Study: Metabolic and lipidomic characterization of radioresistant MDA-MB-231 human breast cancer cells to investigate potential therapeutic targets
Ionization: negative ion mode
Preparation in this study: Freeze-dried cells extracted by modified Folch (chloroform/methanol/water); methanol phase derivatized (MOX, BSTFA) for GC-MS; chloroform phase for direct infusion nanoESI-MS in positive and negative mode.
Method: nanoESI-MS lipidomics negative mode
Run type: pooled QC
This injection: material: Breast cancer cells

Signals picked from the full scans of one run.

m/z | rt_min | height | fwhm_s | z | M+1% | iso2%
913.8 | 1.95 | 8.3e2 | 1 | 1 | 52 | -
802.4 | 1.95 | 8.3e2 | 1 | - | - | -
800.8 | 1.95 | 8.3e2 | 1 | - | - | -
637.0 | 1.95 | 8.2e2 | 1 | - | - | -
604.5 | 1.95 | 8.2e2 | 1 | - | - | -
846.6 | 1.95 | 8.1e2 | 1 | - | - | -
857.6 | 1.95 | 8.0e2 | 3 | 1 | 85 | -
1058.6 | 1.95 | 7.9e2 | 1 | - | - | -
1091.3 | 1.95 | 7.9e2 | 1 | - | - | -
1052.3 | 1.95 | 7.9e2 | 1 | - | - | -
804.1 | 1.95 | 7.8e2 | 1 | - | - | -
1046.4 | 1.95 | 7.8e2 | 1 | - | - | -
838.1 | 1.95 | 7.7e2 | 1 | - | - | -
1113.2 | 1.95 | 7.7e2 | 1 | - | - | -
646.6 | 1.95 | 7.5e2 | 1 | - | - | -
1082.0 | 1.95 | 7.5e2 | 1 | - | - | -
826.8 | 1.95 | 7.4e2 | 1 | - | - | -
1010.8 | 1.95 | 7.3e2 | 1 | - | - | -
826.5 | 1.95 | 7.3e2 | 1 | - | - | -
771.8 | 1.95 | 7.2e2 | 1 | - | - | -
1056.6 | 1.95 | 7.2e2 | 1 | - | - | -
829.6 | 1.95 | 7.1e2 | 1 | - | - | -
746.0 | 1.95 | 7.1e2 | 1 | - | - | -
822.4 | 1.95 | 7.1e2 | 1 | - | - | -
803.4 | 1.95 | 7.1e2 | 1 | - | - | -
630.1 | 1.95 | 7.0e2 | 1 | - | - | -
643.8 | 1.95 | 7.0e2 | 1 | - | - | -
1113.6 | 1.95 | 7.0e2 | 1 | - | - | -
1047.0 | 1.95 | 6.9e2 | 1 | 1 | 14 | -
1081.2 | 1.95 | 6.8e2 | 1 | - | - | -
872.1 | 1.95 | 6.8e2 | 1 | - | - | -
859.5 | 1.95 | 6.8e2 | 1 | 1 | 77 | -
603.9 | 1.95 | 6.8e2 | 1 | - | - | -
1050.1 | 1.95 | 6.8e2 | 1 | - | - | -
823.5 | 1.95 | 6.8e2 | 1 | - | - | -
1074.7 | 1.95 | 6.7e2 | 1 | - | - | -
886.4 | 1.95 | 2.2e2 | 1 | - | - | -
